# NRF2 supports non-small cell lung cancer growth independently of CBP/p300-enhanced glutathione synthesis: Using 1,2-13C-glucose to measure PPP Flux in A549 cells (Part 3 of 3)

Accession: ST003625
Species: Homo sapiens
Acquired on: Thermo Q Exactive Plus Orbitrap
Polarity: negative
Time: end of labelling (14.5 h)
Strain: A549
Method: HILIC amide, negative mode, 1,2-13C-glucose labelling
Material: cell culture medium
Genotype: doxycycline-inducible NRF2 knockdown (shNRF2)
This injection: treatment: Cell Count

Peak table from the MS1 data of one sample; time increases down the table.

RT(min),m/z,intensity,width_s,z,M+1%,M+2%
0.99,158.060,3.3e5,3,-,-,-
0.99,155.070,2.3e5,9,-,-,-
0.99,185.027,1.8e5,2,-,-,-
0.99,128.996,1.4e5,3,-,-,-
0.99,280.114,1.0e5,3,-,-,-
0.99,99.044,9.0e4,4,-,-,-
0.99,120.055,8.5e4,3,-,-,-
0.99,61.001,7.6e4,15,-,-,-
0.99,333.220,4.4e5,3,1,34,25
0.99,390.203,2.6e5,2,-,-,-
0.99,171.873,1.2e5,10,-,-,-
0.99,277.105,9.5e4,2,-,-,-
0.99,158.988,9.1e4,6,-,-,-
0.99,113.060,8.3e4,7,-,-,-
1.00,213.185,3.9e5,4,-,-,-
1.00,445.200,2.2e5,2,-,-,-
1.00,126.055,1.4e5,2,-,-,-
1.00,530.049,1.3e5,2,-,-,-
1.00,421.155,1.1e5,2,-,-,-
1.00,378.053,1.1e5,2,-,-,-
1.00,121.943,8.9e4,7,-,-,-
1.00,248.986,8.2e5,148,-,-,-
1.00,277.181,7.2e5,3,1,19,-
1.00,454.051,4.7e5,2,1,24,30
1.00,166.014,3.5e5,7,-,-,-
1.00,118.926,2.4e5,9,-,-,-
1.00,448.174,2.3e5,3,-,-,-
1.00,309.171,2.2e5,4,-,-,-
1.00,305.082,1.6e5,3,-,-,-
1.00,304.079,1.5e5,2,-,-,-
1.00,427.032,1.1e5,2,-,-,-
1.00,285.029,1.1e5,3,-,-,-
1.00,386.161,9.5e4,2,-,-,-
1.01,179.037,7.9e5,115,-,-,-
1.01,199.006,3.9e5,3,-,-,-
1.01,169.876,2.7e5,13,-,-,-
1.01,593.130,1.6e5,2,-,-,-
1.01,249.149,1.3e5,3,-,-,-
1.01,154.946,1.3e5,8,-,-,-
1.01,231.123,1.2e5,2,-,-,-
1.01,117.033,1.1e5,4,-,-,-
1.01,99.924,8.9e4,6,-,-,-
1.01,126.952,7.4e4,1,-,-,-
1.01,180.037,7.3e4,5,-,-,-
1.01,149.008,9.6e5,1,-,-,-
1.01,199.170,9.4e5,4,1,11,-
1.01,140.985,2.9e5,8,-,-,-
1.01,162.055,2.4e5,3,-,-,-
1.01,118.029,2.1e5,3,-,-,-
1.01,85.998,1.7e5,9,-,-,-
1.01,295.228,1.7e5,3,-,-,-
1.01,348.869,1.6e5,9,-,-,-
1.01,239.092,1.6e5,4,-,-,-
1.01,316.188,1.4e5,3,-,-,-
1.01,505.135,1.4e5,3,-,-,-
1.01,198.113,1.1e5,4,-,-,-
1.01,220.995,8.8e4,2,-,-,-
1.01,449.312,8.7e4,3,-,-,-
1.02,138.018,9.1e5,3,1,8,-
1.02,248.080,3.0e5,3,-,-,-
1.02,301.005,1.8e5,3,-,-,-
1.02,326.139,1.7e5,2,-,-,-
1.02,421.281,1.4e5,3,-,-,-
1.02,439.999,1.2e5,2,-,-,-
1.02,150.008,1.1e5,3,-,-,-
1.02,151.005,7.2e4,3,-,-,-
1.02,95.951,6.8e4,6,-,-,-
1.02,211.046,8.4e5,3,-,-,-
1.02,264.169,1.3e5,3,-,-,-
1.02,248.998,1.2e5,7,-,-,-
1.02,341.160,1.1e5,4,-,-,-
1.02,500.243,1.1e5,2,-,-,-
1.02,304.034,1.0e5,3,-,-,-
1.02,168.029,8.5e4,4,-,-,-
1.02,116.079,7.5e4,5,-,-,-
1.02,327.181,7.0e4,3,-,-,-
1.03,243.036,2.6e5,3,-,-,-
1.03,208.046,2.1e5,3,-,-,-
1.03,137.023,2.0e5,4,-,-,-
1.03,119.975,1.6e5,8,-,-,-
1.03,173.957,8.2e4,5,-,-,-
1.03,377.004,7.0e4,2,-,-,-
1.03,269.212,1.1e6,4,1,24,-
1.03,226.061,9.9e5,3,1,15,-
1.03,242.038,4.0e5,2,-,-,-
1.03,185.154,3.2e5,97,-,-,-
1.03,169.876,2.9e5,2,-,-,-
1.03,301.060,2.2e5,3,-,-,-
1.03,287.044,2.0e5,3,-,-,-
1.03,253.123,1.3e5,3,-,-,-
1.03,382.030,1.2e5,3,-,-,-
1.03,171.011,1.1e5,3,-,-,-
1.03,192.911,7.4e4,5,-,-,-
1.03,312.172,6.9e4,2,-,-,-
1.03,96.959,1.1e6,3,-,-,-
1.03,149.008,9.9e5,2,-,-,-
1.03,447.134,8.2e5,3,1,26,-
1.03,263.165,6.3e5,4,-,-,-
1.03,353.013,2.7e5,3,-,-,-
1.03,303.013,1.9e5,10,-,-,-
1.03,408.224,1.2e5,3,-,-,-
1.03,248.582,1.1e5,3,-,-,-
1.03,227.004,1.0e5,6,-,-,-
1.03,112.039,1.0e5,4,-,-,-
1.03,157.005,8.7e4,7,-,-,-
1.03,212.045,8.5e4,3,-,-,-
1.03,266.078,7.6e4,7,-,-,-
1.03,72.992,7.5e4,4,-,-,-
1.04,121.028,1.5e6,2,1,10,-
1.04,299.026,1.3e6,3,-,-,-
1.04,249.100,5.1e5,7,-,-,-
1.04,159.065,5.1e5,4,-,-,-
1.04,135.044,4.6e5,3,1,13,-
1.04,405.249,2.5e5,3,-,-,-
1.04,60.031,1.5e5,9,-,-,-
1.04,192.883,1.4e5,15,-,-,-
1.04,301.213,1.4e5,3,-,-,-
1.04,195.905,1.4e5,7,-,-,-
1.04,318.203,1.4e5,2,-,-,-
1.04,125.990,8.6e4,3,-,-,-
1.04,443.035,8.2e4,2,-,-,-
1.04,199.097,8.0e4,3,-,-,-
1.04,418.256,7.5e4,3,-,-,-
1.04,113.023,7.4e4,4,-,-,-
1.04,151.039,9.8e5,3,1,9,-
1.04,380.033,9.3e5,3,1,25,-
1.04,82.953,6.4e5,3,-,-,-
1.04,315.229,4.5e5,3,1,19,-
1.04,144.044,4.2e5,2,-,-,-
1.04,209.968,3.2e5,3,-,-,-
1.04,339.904,2.6e5,65,-,-,-
1.04,150.001,2.3e5,3,-,-,-
1.04,301.023,2.0e5,3,-,-,-
1.04,249.022,2.0e5,2,-,-,-
1.04,84.950,1.9e5,3,-,-,-
1.04,232.924,1.4e5,4,-,-,-
1.04,277.015,1.2e5,3,-,-,-
1.04,255.196,1.2e5,9,-,-,-
1.04,355.011,1.1e5,3,-,-,-
1.04,532.028,1.1e5,3,-,-,-
1.05,135.970,1.1e6,3,-,-,-
1.05,356.171,4.0e5,3,-,-,-
1.05,253.144,2.1e5,3,-,-,-
1.05,213.055,1.8e5,2,-,-,-
1.05,176.842,1.1e5,10,-,-,-
1.05,193.086,8.5e4,4,-,-,-
1.05,354.013,7.2e4,2,-,-,-
1.05,180.033,1.8e5,2,-,-,-
1.05,236.105,1.4e5,3,-,-,-
1.05,197.092,1.1e5,2,-,-,-
1.05,125.899,9.1e4,6,-,-,-
1.05,325.311,9.0e4,6,-,-,-
1.05,257.175,8.3e4,3,-,-,-
1.06,272.231,1.4e5,3,-,-,-
1.06,167.931,1.3e5,3,-,-,-
1.06,209.081,7.5e4,3,-,-,-
1.06,249.009,7.1e4,3,-,-,-
1.06,383.176,3.1e5,3,1,22,65
1.06,169.876,2.5e5,1,-,-,-
1.06,311.223,1.8e5,4,-,-,-
1.06,456.031,1.4e5,3,-,-,-
1.06,146.024,1.3e5,2,-,-,-
1.06,173.003,1.3e5,7,-,-,-
1.06,159.914,9.4e4,18,-,-,-
1.06,187.060,9.4e4,6,-,-,-
1.06,127.039,9.2e4,10,-,-,-
1.06,357.175,7.1e4,3,-,-,-
1.06,137.034,1.1e5,9,-,-,-
1.06,339.200,7.7e4,7,-,-,-
1.06,286.912,7.7e4,4,-,-,-
1.06,449.150,7.5e4,3,-,-,-
1.07,171.138,5.1e5,10,1,12,-
1.07,208.934,3.9e5,7,-,-,-
1.07,446.171,2.1e5,3,1,35,-
1.07,180.102,2.0e5,2,-,-,-
1.07,248.933,8.5e4,2,-,-,-
1.07,243.160,8.5e4,3,-,-,-
1.07,129.018,7.5e4,3,-,-,-
1.07,271.228,4.9e5,5,-,-,-
1.07,347.199,2.6e5,3,-,-,-
1.07,119.946,2.2e5,8,-,-,-
1.07,313.931,1.4e5,7,-,-,-
1.07,164.034,1.2e5,3,-,-,-
1.07,125.060,7.7e4,3,-,-,-
1.07,441.301,7.6e4,3,-,-,-
1.07,463.291,7.1e4,3,-,-,-
1.08,227.165,2.0e5,4,-,-,-
1.08,267.160,1.6e5,3,-,-,-
1.08,229.144,1.1e5,3,-,-,-
1.08,272.883,1.1e5,6,-,-,-
1.08,235.953,5.4e5,7,-,-,-
1.08,277.144,7.8e4,5,-,-,-
1.09,110.974,1.7e5,3,-,-,-
1.10,62.243,3.1e5,125,-,-,-
1.10,415.234,1.3e5,3,-,-,-
1.10,281.983,8.8e4,6,-,-,-
1.10,225.149,7.1e4,2,-,-,-
1.10,198.850,1.3e5,5,-,-,-
1.10,141.055,7.2e4,5,-,-,-
1.10,323.961,7.1e4,10,-,-,-
1.10,194.855,3.2e5,5,-,-,-
1.10,162.939,1.6e5,5,-,-,-
1.10,182.045,1.6e5,3,-,-,-
1.10,606.851,8.7e4,6,-,-,-
1.10,201.905,8.4e4,5,-,-,-
1.10,111.007,6.9e4,2,-,-,-
1.10,505.240,6.8e4,1,-,-,-
1.11,243.899,8.7e5,3,-,-,-
1.11,213.882,1.8e5,3,-,-,-
1.11,221.081,1.3e5,3,-,-,-
1.11,60.031,1.3e5,3,-,-,-
1.11,313.239,1.2e5,4,-,-,-
1.11,401.898,1.1e5,3,-,-,-
1.11,604.851,1.1e5,4,-,-,-
1.11,502.850,9.1e4,2,-,-,-
1.11,195.855,8.7e4,4,-,-,-
1.11,229.919,8.6e4,3,-,-,-
1.11,95.980,8.0e4,10,-,-,-
1.11,370.916,7.6e4,15,-,-,-
1.11,107.035,6.9e4,1,-,-,-
1.11,132.995,6.8e4,6,-,-,-
1.11,129.054,1.0e6,1,-,-,-
1.11,219.977,1.2e5,4,-,-,-
1.11,148.969,1.2e5,8,-,-,-
1.11,365.980,9.2e4,3,-,-,-
1.11,150.055,8.4e4,3,-,-,-
1.11,222.952,7.6e4,4,-,-,-
1.11,210.945,7.0e4,2,-,-,-
1.11,517.976,6.9e4,4,-,-,-
1.11,132.899,6.8e4,6,-,-,-
1.12,221.874,6.3e5,3,-,-,-
1.12,223.872,4.1e5,3,-,-,-
1.12,136.890,3.5e5,6,-,-,-
1.12,169.876,2.5e5,5,-,-,-
1.12,287.197,1.5e5,3,-,-,-
1.12,63.991,1.5e5,8,-,-,-
1.12,250.892,1.3e5,3,-,-,-
1.12,159.886,1.1e5,2,-,-,-
1.12,197.852,8.7e4,5,-,-,-
1.12,134.894,9.9e5,2,-,-,-
1.12,259.166,5.7e5,3,1,15,-
1.12,240.902,4.3e5,3,-,-,-
1.12,245.894,3.4e5,3,-,-,-
1.12,115.919,2.5e5,3,-,-,-
1.12,231.943,1.7e5,3,-,-,-
1.12,200.128,1.6e5,3,-,-,-
1.12,199.144,1.6e5,2,-,-,-
1.12,97.039,1.5e5,14,-,-,-
1.12,302.985,1.4e5,3,-,-,-
1.12,245.150,1.4e5,3,-,-,-
1.12,562.874,1.4e5,5,-,-,-
1.12,135.894,1.3e5,5,-,-,-
1.12,159.918,1.1e5,3,-,-,-
1.12,316.921,9.2e4,3,-,-,-
1.12,147.962,8.5e4,9,-,-,-
1.13,353.049,8.1e5,3,1,28,-
1.13,560.876,3.0e5,6,-,-,-
1.13,162.913,2.2e5,3,-,-,-
1.13,143.990,1.6e5,7,-,-,-
1.13,169.086,1.4e5,6,-,-,-
1.13,378.249,1.3e5,2,-,-,-
1.13,178.842,1.1e5,5,-,-,-
1.13,243.196,1.0e5,3,-,-,-
1.13,129.990,3.4e5,5,-,-,-
1.13,196.852,3.1e5,5,-,-,-
1.13,211.097,1.2e5,3,-,-,-
1.13,329.099,1.1e5,3,-,-,-
1.13,256.192,1.1e5,3,-,-,-
1.13,417.873,1.1e5,3,-,-,-
1.13,136.862,8.8e4,6,-,-,-
1.13,277.111,7.8e4,2,-,-,-
1.13,395.882,7.3e4,2,-,-,-
1.13,295.078,7.1e4,2,-,-,-
1.14,134.893,1.1e6,1,-,-,-
1.14,315.254,6.8e5,3,1,23,-
1.14,401.088,4.6e5,3,1,24,-
1.14,458.010,3.7e5,2,1,36,20
1.14,248.994,1.9e5,12,-,-,-
1.14,253.144,1.8e5,3,-,-,-
1.14,248.948,1.1e5,16,-,-,-
1.14,137.009,1.1e5,6,-,-,-
1.14,144.110,1.1e5,3,-,-,-
1.14,148.905,7.9e4,10,-,-,-
1.14,339.327,6.9e4,11,-,-,-
1.14,209.118,1.2e6,4,1,15,-
1.14,464.083,1.9e5,2,-,-,-
1.14,213.149,1.9e5,6,-,-,-
1.14,307.013,1.3e5,3,-,-,-
1.14,308.011,9.7e4,2,-,-,-
1.14,450.250,9.5e4,4,-,-,-
1.14,180.839,8.4e4,3,-,-,-
1.14,122.023,1.3e5,3,-,-,-
1.15,143.107,1.0e6,4,-,-,-
1.15,306.014,1.0e6,2,-,-,-
1.15,242.007,3.6e5,3,-,-,-
1.15,226.006,2.9e5,3,-,-,-
1.15,132.867,2.9e5,14,-,-,-
1.15,243.018,2.0e5,2,-,-,-
1.15,390.847,1.9e5,17,-,-,-
1.15,382.012,1.2e5,3,-,-,-
1.15,303.039,1.0e5,3,-,-,-
1.15,167.019,2.3e5,3,-,-,-
1.15,239.032,2.2e5,3,-,-,-
1.15,387.254,1.7e5,3,-,-,-
1.15,62.984,1.0e5,7,-,-,-
1.15,227.041,1.0e5,2,-,-,-
1.15,221.118,7.8e4,2,-,-,-
1.16,171.831,1.4e5,4,-,-,-
1.16,229.181,8.0e4,3,-,-,-
1.16,125.899,7.3e4,6,-,-,-
1.16,134.864,1.4e5,9,-,-,-
1.16,127.050,1.4e5,9,-,-,-
1.16,314.995,1.3e5,17,-,-,-
1.16,208.072,7.2e4,8,-,-,-
1.17,278.995,1.5e5,3,-,-,-
1.17,248.998,1.1e5,4,-,-,-
1.17,325.311,9.1e4,6,-,-,-
1.17,211.058,1.7e5,3,-,-,-
1.17,62.003,1.5e5,6,-,-,-
1.17,214.033,1.0e5,3,-,-,-
1.18,151.042,3.0e5,2,-,-,-
1.18,169.876,2.9e5,2,-,-,-
1.18,249.100,5.1e5,5,-,-,-
1.18,285.207,7.5e4,5,-,-,-
1.18,187.046,1.2e5,5,-,-,-
1.19,106.040,1.3e6,1,1,7,-
1.19,82.040,1.2e5,5,-,-,-
1.19,213.012,1.1e5,3,-,-,-
1.19,164.034,9.2e4,3,-,-,-
1.19,169.122,1.2e5,13,-,-,-
1.19,60.014,9.7e4,5,-,-,-
1.19,282.252,7.6e4,7,-,-,-
1.19,90.018,7.3e4,8,-,-,-
1.19,339.301,6.9e4,2,-,-,-
1.20,135.970,1.0e6,8,1,3,-
1.20,133.991,5.6e5,3,-,-,-
1.20,199.133,2.0e5,7,-,-,-
1.20,127.947,1.1e5,2,-,-,-
1.20,249.002,1.0e5,10,-,-,-
1.20,192.911,7.9e4,4,-,-,-
1.20,337.236,7.7e4,5,-,-,-
1.20,144.040,7.4e4,7,-,-,-
1.20,164.985,9.1e4,3,-,-,-
1.21,95.951,2.5e5,3,-,-,-
1.21,147.011,1.4e5,8,-,-,-
1.21,201.113,1.3e5,3,-,-,-
1.21,166.061,9.6e4,2,-,-,-
1.21,119.034,1.5e6,3,-,-,-
1.21,268.094,9.6e4,10,-,-,-
1.21,137.985,7.6e4,8,-,-,-
1.21,120.055,6.8e4,4,-,-,-
1.21,129.091,1.5e6,3,1,9,-
1.21,266.078,7.6e4,9,-,-,-
1.22,83.024,7.6e5,12,-,-,-
1.22,248.846,4.8e5,5,-,-,-
1.22,94.994,1.7e5,2,-,-,-
1.22,195.905,1.6e5,4,-,-,-
1.22,270.207,1.6e5,2,-,-,-
1.22,215.165,1.2e5,2,-,-,-
1.22,258.002,1.0e5,2,-,-,-
1.22,230.053,1.0e5,3,-,-,-
1.22,238.050,6.9e4,2,-,-,-
1.22,196.903,6.8e4,3,-,-,-
1.22,115.002,5.7e5,5,-,-,-
1.22,112.954,1.7e5,4,-,-,-
1.22,60.001,1.4e5,4,-,-,-
1.23,267.090,7.0e5,66,-,-,-
1.23,265.075,7.4e5,66,-,-,-
1.23,396.087,6.9e5,1,1,19,-
1.23,295.155,2.6e5,2,-,-,-
1.23,154.993,2.4e5,8,-,-,-
1.23,433.016,1.8e5,2,-,-,-
1.23,415.094,1.4e5,2,-,-,-
1.23,358.151,1.2e5,2,-,-,-
1.23,94.029,9.3e4,2,-,-,-
1.23,227.128,9.1e4,3,-,-,-
1.23,471.126,8.8e4,2,-,-,-
1.23,74.006,7.6e4,1,-,-,-
1.23,152.985,7.5e4,2,-,-,-
1.24,575.222,1.6e6,2,1,29,20
1.24,289.102,1.1e6,2,1,16,-
1.24,231.135,1.1e6,1,1,11,-
1.24,548.203,8.0e5,2,1,30,37
1.24,512.226,3.8e5,2,1,33,23
1.24,443.958,2.5e5,2,1,27,22
1.24,255.121,2.0e5,1,-,-,-
1.24,305.082,1.9e5,7,-,-,-
1.24,418.069,1.9e5,2,-,-,-
1.24,159.065,1.8e5,4,-,-,-
1.24,92.024,1.6e5,8,-,-,-
1.24,168.102,1.6e5,1,-,-,-
1.24,507.056,1.5e5,1,-,-,-
1.24,354.086,1.2e5,10,-,-,-
1.24,416.939,1.1e5,1,-,-,-
1.24,498.289,1.1e5,2,-,-,-
1.24,200.998,9.4e4,2,-,-,-
1.24,362.952,7.3e4,1,-,-,-
1.24,198.113,7.0e4,2,-,-,-
1.24,256.192,7.0e4,1,-,-,-
1.24,285.126,6.9e4,1,-,-,-
